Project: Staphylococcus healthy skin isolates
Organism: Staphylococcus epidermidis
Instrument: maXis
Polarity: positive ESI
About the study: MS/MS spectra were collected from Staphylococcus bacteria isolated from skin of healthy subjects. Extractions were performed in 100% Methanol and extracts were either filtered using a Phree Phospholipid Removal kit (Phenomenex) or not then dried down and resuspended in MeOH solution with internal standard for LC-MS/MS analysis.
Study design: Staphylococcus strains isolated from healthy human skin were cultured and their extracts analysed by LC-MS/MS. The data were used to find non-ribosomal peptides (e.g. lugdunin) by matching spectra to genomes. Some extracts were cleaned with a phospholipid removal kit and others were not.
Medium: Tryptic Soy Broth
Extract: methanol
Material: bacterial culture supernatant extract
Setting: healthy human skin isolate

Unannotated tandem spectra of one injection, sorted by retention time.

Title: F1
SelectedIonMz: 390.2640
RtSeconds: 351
mz: [169.061, 149.029, 226.069, 267.040, 383.254, 326.216, 365.246, 366.269, 113.131, 265.248, 298.199, 340.171, 344.984, 276.100, 324.208, 304.170, 170.098, 346.168]
abundance: [100, 75, 56, 51, 48, 41, 41, 38, 36, 36, 31, 31, 27, 25, 24, 19, 16, 14]

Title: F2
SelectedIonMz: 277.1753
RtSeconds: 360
mz: [221.119, 161.099, 203.109, 165.055, 204.115, 162.106, 277.173, 219.139, 175.107, 258.136, 213.056, 239.119, 179.106, 233.127, 163.075, 194.110, 185.093, 91.055, 189.119, 275.104, 231.138]
abundance: [100, 48, 48, 35, 22, 20, 15, 13, 12, 10, 9, 9, 8, 8, 8, 8, 6, 6, 6, 6, 6]

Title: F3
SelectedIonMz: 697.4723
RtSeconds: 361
mz: [421.296, 443.280, 422.288, 597.049, 421.227, 394.288, 316.132, 463.748, 645.142, 429.263, 412.309, 575.280, 295.158, 376.344, 421.013, 214.118, 542.186, 511.207, 270.102, 457.165, 215.142, 244.136, 569.354, 356.031, 400.317, 481.840, 425.273, 397.278]
abundance: [100, 30, 27, 26, 25, 23, 20, 19, 19, 19, 15, 14, 14, 14, 14, 13, 13, 13, 12, 11, 11, 11, 11, 10, 9, 8, 5, 5]

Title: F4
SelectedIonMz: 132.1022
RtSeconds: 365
mz: [132.100, 121.964, 123.962, 122.936, 86.096, 122.966, 85.915]
abundance: [100, 30, 10, 10, 9, 6, 3]

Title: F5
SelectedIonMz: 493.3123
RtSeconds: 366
mz: [493.314, 158.085, 322.078, 386.931, 303.195, 415.139, 474.170, 331.141, 410.221, 394.280, 172.060, 348.194, 445.074, 428.249]
abundance: [100, 11, 11, 10, 9, 8, 8, 8, 8, 8, 7, 7, 6, 6]

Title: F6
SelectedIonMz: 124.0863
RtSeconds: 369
mz: [124.087, 96.055]
abundance: [100, 16]

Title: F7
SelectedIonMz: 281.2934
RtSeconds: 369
mz: [281.295, 135.107, 208.075, 177.049, 193.128, 263.232]
abundance: [100, 23, 22, 15, 13, 6]

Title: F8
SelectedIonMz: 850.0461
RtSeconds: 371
mz: [808.030, 850.056, 436.315, 808.925, 807.944, 807.894, 543.941, 236.118, 675.982, 310.731, 809.018, 257.936, 462.164, 285.146, 543.979, 336.131, 362.929, 359.939, 420.084, 340.922, 245.090, 516.254, 644.009, 807.843, 412.287, 418.163, 281.261, 563.870]
abundance: [100, 56, 53, 46, 45, 29, 28, 28, 28, 24, 23, 22, 22, 22, 22, 21, 21, 21, 20, 19, 18, 18, 17, 17, 17, 17, 16, 16]

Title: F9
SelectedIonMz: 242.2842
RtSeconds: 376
mz: [242.285, 139.112]
abundance: [100, 18]

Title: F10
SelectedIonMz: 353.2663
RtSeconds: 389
mz: [353.265, 196.099, 181.126, 230.137, 271.054, 331.298, 131.091, 329.315, 222.032, 245.225, 295.254, 329.354, 330.295, 222.059, 349.317, 265.091, 351.139, 350.984, 256.896, 335.226, 272.290]
abundance: [100, 15, 12, 11, 11, 11, 11, 10, 8, 8, 8, 8, 8, 7, 7, 7, 6, 5, 5, 4, 2]

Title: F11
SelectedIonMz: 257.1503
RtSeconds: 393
mz: [215.197, 195.172, 197.142, 193.147, 105.970, 135.118, 139.111, 80.943, 213.076, 167.145, 93.066, 103.076, 216.213, 137.128, 229.156]
abundance: [100, 91, 83, 77, 74, 74, 74, 72, 59, 57, 55, 51, 51, 48, 46]

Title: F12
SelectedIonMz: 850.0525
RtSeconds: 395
mz: [807.990, 675.973, 543.954, 227.093, 451.964, 543.885, 239.120, 313.022, 358.938, 439.002, 604.067, 809.033, 430.988, 808.982, 164.932, 321.254, 321.004, 267.098, 318.235, 246.895, 307.851, 299.926, 483.297, 245.931, 563.939, 567.229, 808.932, 847.252]
abundance: [100, 32, 29, 21, 21, 19, 19, 18, 18, 17, 17, 17, 17, 16, 15, 15, 14, 14, 14, 14, 13, 13, 13, 12, 12, 11, 11, 11]

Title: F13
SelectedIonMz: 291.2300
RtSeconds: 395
mz: [291.228, 289.226, 123.124, 157.085, 170.084, 228.951]
abundance: [100, 19, 18, 14, 11, 9]

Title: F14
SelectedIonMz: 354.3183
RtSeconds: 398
mz: [331.298, 354.317, 99.065, 312.962, 352.327, 350.310, 328.823, 165.000, 232.846, 135.080, 313.284, 319.049, 142.947, 331.265, 189.051, 217.119, 348.774, 195.955, 338.005, 309.335, 162.022]
abundance: [100, 62, 28, 25, 25, 24, 24, 23, 20, 20, 19, 19, 18, 18, 18, 18, 17, 17, 16, 14, 8]

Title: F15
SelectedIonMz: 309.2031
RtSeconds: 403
mz: [309.203, 307.176, 211.149, 221.153, 262.077, 278.239, 296.929, 305.070]
abundance: [100, 14, 12, 11, 11, 9, 5, 5]

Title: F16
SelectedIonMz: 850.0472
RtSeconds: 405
mz: [808.014, 809.001, 676.097, 808.949, 441.206, 473.089, 220.070, 379.117, 395.244, 583.969, 247.935, 552.203, 342.189, 252.904, 537.265, 563.983, 611.164, 675.985, 680.271, 449.332, 249.903, 786.424, 812.228, 441.252, 516.254, 576.733, 624.198, 633.027]
abundance: [100, 36, 28, 24, 23, 23, 21, 18, 18, 18, 17, 17, 17, 17, 16, 16, 16, 16, 16, 14, 14, 14, 14, 13, 13, 13, 13, 13]

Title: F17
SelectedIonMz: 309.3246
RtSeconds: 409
mz: [309.324, 123.077, 291.275, 307.300, 270.275, 281.900, 307.248, 131.975]
abundance: [100, 11, 8, 8, 8, 7, 5, 3]

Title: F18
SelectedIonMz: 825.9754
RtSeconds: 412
mz: [425.291, 426.289, 825.976, 427.297, 313.906, 425.213, 269.079]
abundance: [100, 26, 18, 6, 4, 4, 4]

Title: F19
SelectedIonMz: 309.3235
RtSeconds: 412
mz: [309.323, 185.083, 175.126, 271.125, 138.012, 307.306, 307.227, 195.101, 171.024, 241.113]
abundance: [100, 19, 14, 13, 12, 11, 10, 9, 8, 7]

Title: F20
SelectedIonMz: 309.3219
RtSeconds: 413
mz: [309.326, 278.249, 268.298, 239.080, 259.115, 287.904, 268.039, 136.997, 248.213, 239.104, 307.225, 241.986, 166.134, 223.099, 247.210, 280.078, 239.222, 242.960]
abundance: [100, 24, 12, 12, 11, 11, 11, 10, 10, 10, 10, 9, 8, 8, 8, 7, 7, 4]

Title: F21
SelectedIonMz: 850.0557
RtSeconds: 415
mz: [808.011, 175.985, 801.365, 311.057, 175.120, 387.125, 363.283, 245.930, 420.966, 355.224, 330.963, 379.933, 216.962, 233.136, 411.970, 675.972, 806.669, 452.309, 850.060, 261.962, 809.001, 316.952, 473.846, 481.157, 731.494, 236.956, 589.210, 808.714]
abundance: [100, 35, 32, 30, 29, 29, 29, 28, 27, 25, 24, 24, 24, 23, 23, 23, 23, 23, 22, 21, 21, 20, 20, 19, 18, 17, 17, 17]

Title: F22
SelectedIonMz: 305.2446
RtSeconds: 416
mz: [305.240, 173.059, 107.061, 176.113, 227.845, 268.819, 262.222, 211.187]
abundance: [100, 21, 18, 15, 13, 11, 10, 5]

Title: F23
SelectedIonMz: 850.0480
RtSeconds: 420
mz: [808.002, 809.030, 507.283, 247.935, 248.931, 543.983, 299.918, 807.936, 265.010, 267.122, 769.434, 306.816, 509.285, 658.413, 594.333, 771.182, 850.045, 675.962, 564.464, 583.964, 275.041, 447.091, 519.087, 668.143, 270.996, 578.003, 808.912, 675.998]
abundance: [100, 21, 19, 19, 19, 18, 18, 16, 15, 15, 15, 15, 14, 14, 13, 13, 13, 12, 12, 12, 12, 12, 11, 11, 11, 10, 10, 10]

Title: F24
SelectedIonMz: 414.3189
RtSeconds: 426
mz: [148.061, 130.051, 414.314, 102.056, 269.279, 268.237, 84.044, 131.053, 267.265, 396.312, 130.025, 111.046, 412.321, 149.065, 267.164, 368.100, 239.144, 377.196, 331.217, 354.273, 397.314, 267.248, 176.161, 380.997]
abundance: [100, 85, 74, 23, 13, 13, 12, 12, 12, 12, 12, 11, 11, 10, 10, 9, 9, 9, 8, 8, 8, 8, 6, 4]

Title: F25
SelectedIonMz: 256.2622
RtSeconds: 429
mz: [256.259, 238.104, 229.076, 176.967, 240.040, 238.190]
abundance: [100, 17, 14, 14, 14, 10]

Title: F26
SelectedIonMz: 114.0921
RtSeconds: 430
mz: [103.945, 114.089, 105.948]
abundance: [100, 69, 39]

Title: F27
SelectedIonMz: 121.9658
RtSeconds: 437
mz: [121.966, 121.064, 121.078, 122.095]
abundance: [100, 16, 16, 12]

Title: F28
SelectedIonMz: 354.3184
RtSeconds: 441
mz: [354.320, 331.300, 131.090, 313.287, 332.296, 113.077, 222.896, 147.083, 350.315, 97.098, 195.180, 289.284, 317.283, 181.198, 291.083, 331.241, 235.243, 271.244, 173.140, 335.290, 331.192]
abundance: [100, 87, 33, 32, 30, 26, 26, 23, 23, 21, 20, 19, 15, 15, 13, 12, 11, 10, 10, 10, 8]

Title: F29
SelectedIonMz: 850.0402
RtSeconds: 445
mz: [807.999, 809.002, 695.995, 299.901, 437.220, 676.034, 155.985, 417.793, 563.991, 601.032, 388.995, 244.001, 365.108, 431.966, 783.551, 316.773, 333.024, 339.938, 655.989, 248.915, 850.042, 348.007, 514.017, 452.914, 848.341, 460.994, 847.666, 264.203]
abundance: [100, 48, 27, 25, 21, 21, 21, 19, 19, 17, 16, 15, 15, 14, 14, 14, 14, 13, 13, 12, 12, 12, 11, 11, 11, 10, 10, 10]

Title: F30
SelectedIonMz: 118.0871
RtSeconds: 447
mz: [118.088, 98.952]
abundance: [100, 13]

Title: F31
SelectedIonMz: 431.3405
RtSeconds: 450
mz: [341.303, 415.344, 431.336, 416.342, 123.038, 267.273, 312.094, 147.069, 414.334, 311.938, 129.055, 341.243, 149.072, 327.100, 319.029, 231.988, 165.171, 268.219, 111.049, 234.014, 243.233, 410.277, 164.931, 313.180, 113.127, 429.298, 429.333, 413.280]
abundance: [100, 71, 38, 31, 21, 21, 21, 20, 20, 19, 18, 17, 17, 16, 16, 15, 15, 14, 14, 14, 13, 12, 11, 11, 10, 10, 10, 8]

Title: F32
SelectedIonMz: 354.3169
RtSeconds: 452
mz: [331.305, 354.319, 230.139, 97.087, 313.284, 245.991, 93.044, 135.086, 262.209, 335.141, 315.289, 278.302, 149.093, 295.304, 93.067, 352.348]
abundance: [100, 86, 28, 25, 23, 23, 20, 18, 16, 16, 14, 13, 12, 12, 12, 6]

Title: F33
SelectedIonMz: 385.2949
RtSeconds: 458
mz: [239.242, 81.072, 111.106, 129.056, 255.176, 349.922, 121.051, 321.313, 314.174, 221.218, 383.163, 252.157, 383.214]
abundance: [100, 18, 17, 15, 15, 15, 13, 12, 12, 11, 11, 10, 6]

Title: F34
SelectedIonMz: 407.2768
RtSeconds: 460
mz: [407.280, 382.134, 405.164, 405.328, 322.146, 377.190, 368.036, 372.106, 223.077, 167.988, 405.242, 337.133, 360.318, 321.130, 343.729, 196.865, 364.098]
abundance: [100, 4, 3, 3, 3, 2, 2, 2, 2, 2, 2, 2, 2, 2, 2, 1, 1]

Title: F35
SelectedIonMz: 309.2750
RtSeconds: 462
mz: [270.277, 270.250, 95.083, 269.240, 276.817, 133.964]
abundance: [100, 33, 14, 14, 10, 6]

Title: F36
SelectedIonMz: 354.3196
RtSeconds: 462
mz: [354.318, 331.303, 313.283, 162.889, 332.294, 143.086, 212.957, 111.061, 350.321, 131.082, 169.008, 285.036, 118.081, 301.276, 352.252, 293.260, 309.316, 184.969, 329.983, 314.279]
abundance: [100, 72, 38, 21, 21, 21, 19, 18, 16, 16, 14, 12, 10, 10, 10, 9, 8, 8, 8, 6]

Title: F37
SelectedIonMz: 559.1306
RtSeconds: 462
mz: [559.126, 228.071, 373.109, 357.066, 372.101, 515.972, 229.051, 374.102, 443.256, 451.146, 267.256, 301.074, 198.861, 355.066, 164.072, 224.893, 299.070, 552.612, 358.083, 371.101, 225.035, 164.930, 286.955, 291.097, 361.020, 287.007, 471.090, 324.170]
abundance: [100, 18, 16, 10, 9, 9, 9, 8, 8, 8, 7, 7, 7, 7, 7, 6, 6, 6, 6, 6, 6, 6, 5, 5, 5, 5, 5, 5]

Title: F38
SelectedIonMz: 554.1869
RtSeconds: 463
mz: [371.100, 355.073, 372.097, 223.065, 225.039, 285.009, 299.058, 297.076, 227.034, 224.065, 267.007, 268.976, 373.082, 374.082, 270.272, 251.962, 371.018, 356.069, 366.212, 245.084, 283.037, 357.041, 284.034, 186.885, 250.054, 178.876, 551.630, 287.005]
abundance: [100, 47, 44, 33, 29, 25, 24, 23, 20, 19, 16, 16, 13, 13, 13, 13, 13, 12, 12, 11, 11, 11, 10, 10, 10, 9, 9, 9]

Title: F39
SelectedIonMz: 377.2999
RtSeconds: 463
mz: [377.299, 294.157, 359.317, 316.101, 292.738, 344.421]
abundance: [100, 34, 26, 22, 9, 5]

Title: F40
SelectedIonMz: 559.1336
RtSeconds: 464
mz: [373.092, 165.934, 199.130, 281.076, 347.257, 299.057, 540.323, 265.141, 301.218, 90.978, 368.823, 381.263, 251.272, 239.095, 365.921, 499.412, 447.122, 455.332, 387.234, 198.032, 387.200, 164.924, 529.418, 300.063, 148.164, 503.474, 358.750, 296.863]
abundance: [100, 70, 60, 51, 50, 49, 48, 47, 45, 42, 41, 39, 38, 36, 36, 34, 33, 33, 32, 31, 30, 28, 27, 26, 25, 24, 19, 12]

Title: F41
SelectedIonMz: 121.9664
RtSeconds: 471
mz: [121.965]
abundance: [100]

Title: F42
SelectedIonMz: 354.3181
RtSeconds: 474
mz: [331.304, 99.062, 317.268, 230.114, 184.115, 337.317, 147.078, 133.092, 313.271, 219.128, 299.172, 220.903, 332.277, 332.305, 109.099, 332.256, 314.267, 352.246, 161.097, 80.112]
abundance: [100, 28, 18, 17, 17, 14, 14, 14, 14, 14, 14, 13, 12, 12, 10, 10, 8, 8, 7, 5]

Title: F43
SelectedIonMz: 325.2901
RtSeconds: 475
mz: [325.289, 191.148, 197.064, 266.113, 83.089, 204.110, 243.978, 309.315]
abundance: [100, 17, 14, 13, 12, 12, 12, 6]

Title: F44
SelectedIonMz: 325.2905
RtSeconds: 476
mz: [325.289, 323.356, 267.254, 323.149, 107.078, 253.107, 284.249, 283.252, 283.159, 244.119]
abundance: [100, 25, 20, 17, 16, 15, 13, 11, 11, 5]

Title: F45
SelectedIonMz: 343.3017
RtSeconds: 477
mz: [325.294, 266.237, 326.298, 93.024, 325.253, 307.219, 158.089, 325.196, 321.786, 341.213, 284.056, 325.658]
abundance: [100, 21, 20, 20, 13, 12, 12, 10, 9, 8, 7, 4]

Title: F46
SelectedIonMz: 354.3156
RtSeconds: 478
mz: [331.298, 354.319, 313.288, 332.287, 334.322, 332.311, 295.276, 127.138, 331.237, 349.255, 333.298, 113.077, 167.110, 111.115, 185.988, 352.206, 253.087, 333.271, 330.244, 296.084]
abundance: [100, 50, 32, 19, 18, 16, 16, 14, 14, 13, 13, 13, 13, 12, 10, 8, 8, 7, 6, 6]

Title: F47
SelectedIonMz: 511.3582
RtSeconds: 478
mz: [511.358, 259.189, 381.186, 282.273, 221.138, 232.144, 455.257, 342.730, 459.402, 258.235, 421.300, 423.998, 491.973, 381.295, 509.419, 231.157, 398.293, 465.390]
abundance: [100, 27, 22, 19, 17, 17, 15, 13, 13, 11, 11, 11, 10, 9, 8, 7, 6, 4]

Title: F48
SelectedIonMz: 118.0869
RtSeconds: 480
mz: [118.085, 118.127]
abundance: [100, 13]

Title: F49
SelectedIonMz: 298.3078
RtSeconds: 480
mz: [257.251, 111.047, 114.095, 258.249, 95.081, 111.078, 256.265, 135.085, 206.018, 239.233, 115.076, 257.208]
abundance: [100, 56, 53, 52, 47, 46, 44, 38, 35, 32, 30, 26]

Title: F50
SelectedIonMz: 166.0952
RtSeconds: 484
mz: [166.093, 120.081, 149.052, 129.085]
abundance: [100, 59, 12, 8]

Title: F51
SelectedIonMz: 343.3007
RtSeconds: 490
mz: [325.287, 93.029, 75.029, 341.267, 326.289, 341.311, 300.018, 267.285, 295.231, 298.134, 265.234, 75.015, 249.913, 204.977, 322.046, 237.812, 307.254]
abundance: [100, 41, 30, 30, 26, 26, 24, 20, 18, 17, 17, 16, 15, 14, 11, 7, 6]
